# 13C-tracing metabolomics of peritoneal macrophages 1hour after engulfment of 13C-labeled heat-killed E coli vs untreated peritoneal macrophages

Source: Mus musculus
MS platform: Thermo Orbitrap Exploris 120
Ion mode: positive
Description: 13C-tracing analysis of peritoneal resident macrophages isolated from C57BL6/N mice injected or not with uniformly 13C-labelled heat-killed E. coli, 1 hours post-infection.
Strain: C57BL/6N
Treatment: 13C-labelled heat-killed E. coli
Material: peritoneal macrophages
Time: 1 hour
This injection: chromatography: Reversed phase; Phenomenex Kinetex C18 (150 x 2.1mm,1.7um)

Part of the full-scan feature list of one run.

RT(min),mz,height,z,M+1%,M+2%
3.79,200.000,9.4e5,-,-,-
3.79,142.959,9.3e5,-,-,-
3.79,449.727,8.2e5,2,44,-
3.79,443.256,7.2e5,-,-,-
3.79,139.041,6.9e5,-,-,-
3.79,107.020,6.7e5,-,-,-
3.79,423.244,6.4e5,-,-,-
3.79,117.024,4.2e5,-,-,-
3.79,300.921,4.2e5,-,-,-
3.79,787.893,4.1e5,-,-,-
3.79,140.951,3.4e5,-,-,-
3.79,89.003,2.8e5,-,-,-
3.79,131.035,1.1e6,-,-,-
3.79,108.023,9.9e5,-,-,-
3.79,157.974,8.5e5,-,-,-
3.79,97.969,8.4e5,-,-,-
3.79,129.979,6.1e5,-,-,-
3.79,169.977,6.1e5,-,-,-
3.79,77.001,5.1e5,-,-,-
3.79,288.889,4.4e5,-,-,-
3.79,429.240,4.3e5,-,-,-
3.79,433.735,3.8e5,-,-,-
3.79,181.993,3.8e5,-,-,-
3.79,392.756,3.5e5,-,-,-
3.79,427.298,3.4e5,-,-,-
3.79,264.873,3.3e5,-,-,-
3.79,304.892,2.9e5,-,-,-
3.80,398.767,5.9e5,-,-,-
3.80,445.735,5.7e5,-,-,-
3.80,196.994,5.0e5,-,-,-
3.80,122.964,4.6e5,-,-,-
3.80,177.980,3.6e5,-,-,-
3.80,405.824,3.4e5,-,-,-
3.80,429.714,3.2e5,-,-,-
3.80,291.885,2.6e5,-,-,-
3.80,183.982,8.1e5,-,-,-
3.80,129.536,7.4e5,-,-,-
3.80,303.904,6.7e5,-,-,-
3.80,155.987,5.9e5,-,-,-
3.80,78.500,3.2e5,-,-,-
3.80,123.049,2.1e5,-,-,-
3.80,114.961,1.9e5,-,-,-
3.81,112.528,9.4e5,-,-,-
3.81,359.819,7.9e5,-,-,-
3.81,175.492,7.5e5,-,-,-
3.81,206.021,6.3e5,-,-,-
3.81,172.977,6.0e5,-,-,-
3.81,345.931,2.9e5,-,-,-
3.81,152.489,2.7e5,-,-,-
3.81,433.819,2.2e5,-,-,-
3.81,498.205,2.2e5,-,-,-
3.81,174.953,1.3e6,-,-,-
3.81,213.946,9.8e5,-,-,-
3.81,163.984,6.1e5,-,-,-
3.81,299.913,5.2e5,-,-,-
3.81,117.530,5.0e5,-,-,-
3.81,295.871,4.7e5,-,-,-
3.81,213.983,4.5e5,-,-,-
3.81,101.012,3.9e5,-,-,-
3.81,277.860,3.6e5,-,-,-
3.81,157.006,3.1e5,-,-,-
3.81,290.913,2.7e5,-,-,-
3.81,121.023,2.2e5,-,-,-
3.81,137.000,1.7e5,-,-,-
3.82,199.975,1.0e6,-,-,-
3.82,172.006,8.8e5,-,-,-
3.82,329.919,7.4e5,-,-,-
3.82,241.884,6.5e5,-,-,-
3.82,201.976,6.3e5,-,-,-
3.82,150.996,5.6e5,-,-,-
3.82,107.518,5.3e5,-,-,-
3.82,259.894,4.3e5,-,-,-
3.82,320.884,3.8e5,-,-,-
3.82,170.961,3.6e5,-,-,-
3.82,100.932,3.4e5,-,-,-
3.82,132.975,2.5e5,-,-,-
3.82,114.964,1.2e6,-,-,-
3.82,166.991,4.5e5,-,-,-
3.82,161.970,4.0e5,-,-,-
3.82,89.011,3.9e5,-,-,-
3.82,193.504,3.2e5,-,-,-
3.82,91.028,3.0e5,-,-,-
3.82,316.891,2.6e5,-,-,-
3.83,125.530,1.1e6,-,-,-
3.83,105.016,9.2e5,-,-,-
3.83,246.862,8.4e5,-,-,-
3.83,247.468,4.1e5,-,-,-
3.83,160.973,4.0e5,-,-,-
3.83,199.029,3.5e5,-,-,-
3.83,224.992,2.8e5,-,-,-
3.83,115.979,2.6e5,-,-,-
3.83,303.884,2.4e5,-,-,-
3.83,163.965,2.0e5,-,-,-
3.83,69.495,1.8e5,-,-,-
3.83,90.005,1.2e6,-,-,-
3.83,165.983,6.2e5,-,-,-
3.83,137.038,5.8e5,-,-,-
3.83,396.903,5.8e5,-,-,-
3.83,191.001,4.7e5,-,-,-
3.83,201.976,4.5e5,-,-,-
3.83,118.017,2.1e5,-,-,-
3.83,119.029,9.3e5,-,-,-
3.83,125.964,4.9e5,-,-,-
3.83,119.536,4.0e5,-,-,-
3.83,72.937,3.3e5,-,-,-
3.83,155.975,2.8e5,-,-,-
3.83,318.792,2.0e5,-,-,-
3.83,312.943,1.9e5,-,-,-
3.83,170.488,1.8e5,-,-,-
3.83,79.997,1.5e5,-,-,-
3.84,161.494,5.1e5,-,-,-
3.84,168.999,4.7e5,-,-,-
3.84,108.518,4.6e5,-,-,-
3.84,96.515,3.8e5,-,-,-
3.84,139.018,2.8e5,-,-,-
3.84,182.995,2.3e5,-,-,-
3.84,130.159,2.3e5,-,-,-
3.84,114.558,2.1e5,-,-,-
3.84,96.011,3.5e5,-,-,-
3.84,177.981,1.9e5,-,-,-
3.85,181.996,6.4e5,2,34,-
3.85,100.014,5.4e5,-,-,-
3.85,119.029,4.9e5,-,-,-
3.85,272.914,3.1e5,-,-,-
3.85,341.924,1.4e5,-,-,-
3.85,404.817,1.1e5,-,-,-
3.85,178.991,1.0e6,-,-,-
3.85,138.480,8.3e5,-,-,-
3.85,117.026,3.3e5,-,-,-
3.85,170.961,2.0e5,-,-,-
3.85,505.749,1.8e5,-,-,-
3.86,127.972,3.4e5,-,-,-
3.86,94.546,1.9e5,-,-,-
3.86,249.939,1.8e5,-,-,-
3.86,179.991,1.4e5,-,-,-
3.86,154.979,2.7e5,-,-,-
3.86,158.993,2.0e5,-,-,-
3.86,110.033,1.7e5,-,-,-
3.86,99.015,1.5e5,-,-,-
3.86,74.060,1.1e5,-,-,-
3.87,110.018,1.3e6,-,-,-
3.87,154.986,3.0e5,-,-,-
3.87,173.030,2.9e5,-,-,-
3.87,83.038,2.4e5,-,-,-
3.87,481.982,2.1e5,-,-,-
3.87,120.526,2.0e5,-,-,-
3.87,173.001,1.8e5,-,-,-
3.87,147.970,1.7e5,-,-,-
3.87,121.966,1.6e5,-,-,-
3.87,179.493,1.4e5,-,-,-
3.87,80.037,1.3e5,-,-,-
3.87,237.020,1.3e5,-,-,-
3.87,290.913,1.2e5,-,-,-
3.87,201.999,1.2e5,-,-,-
3.87,97.992,8.8e4,-,-,-
3.87,154.995,2.7e5,-,-,-
3.87,138.980,2.5e5,-,-,-
3.87,310.162,2.2e5,-,-,-
3.87,129.525,1.4e5,-,-,-
3.87,202.509,1.2e5,-,-,-
3.88,110.023,1.3e6,-,-,-
3.88,346.009,2.6e5,-,-,-
3.88,143.959,2.2e5,-,-,-
3.88,224.965,1.2e5,-,-,-
3.88,234.957,2.7e5,-,-,-
3.88,101.012,2.2e5,-,-,-
3.88,154.486,1.5e5,-,-,-
3.88,169.658,1.2e5,-,-,-
3.88,121.023,1.0e5,-,-,-
3.89,91.009,2.1e5,-,-,-
3.89,238.463,1.3e5,-,-,-
3.89,92.504,1.2e5,-,-,-
3.89,247.968,8.9e4,-,-,-
3.89,114.517,8.1e4,-,-,-
3.89,98.014,6.4e5,-,-,-
3.89,102.533,1.6e5,-,-,-
3.89,175.012,1.4e5,-,-,-
3.89,221.994,9.7e4,-,-,-
3.89,252.973,8.2e4,-,-,-
3.89,169.046,7.9e4,-,-,-
3.89,135.970,7.8e4,-,-,-
3.90,167.013,9.6e5,-,-,-
3.90,149.988,5.6e5,-,-,-
3.90,249.957,2.4e5,-,-,-
3.90,201.976,1.4e5,-,-,-
3.90,199.949,1.2e5,-,-,-
3.90,289.927,1.1e5,-,-,-
3.90,119.523,9.8e4,-,-,-
3.90,157.994,8.4e4,-,-,-
3.90,125.536,8.2e4,-,-,-
3.90,74.531,7.9e4,-,-,-
3.90,332.911,7.6e4,-,-,-
3.90,108.023,4.0e5,-,-,-
3.90,119.515,1.8e5,-,-,-
3.90,138.495,9.7e4,-,-,-
3.91,91.505,6.1e5,-,-,-
3.91,143.959,2.0e5,-,-,-
3.91,160.984,9.8e4,-,-,-
3.91,296.966,9.0e4,-,-,-
3.91,331.916,7.6e4,-,-,-
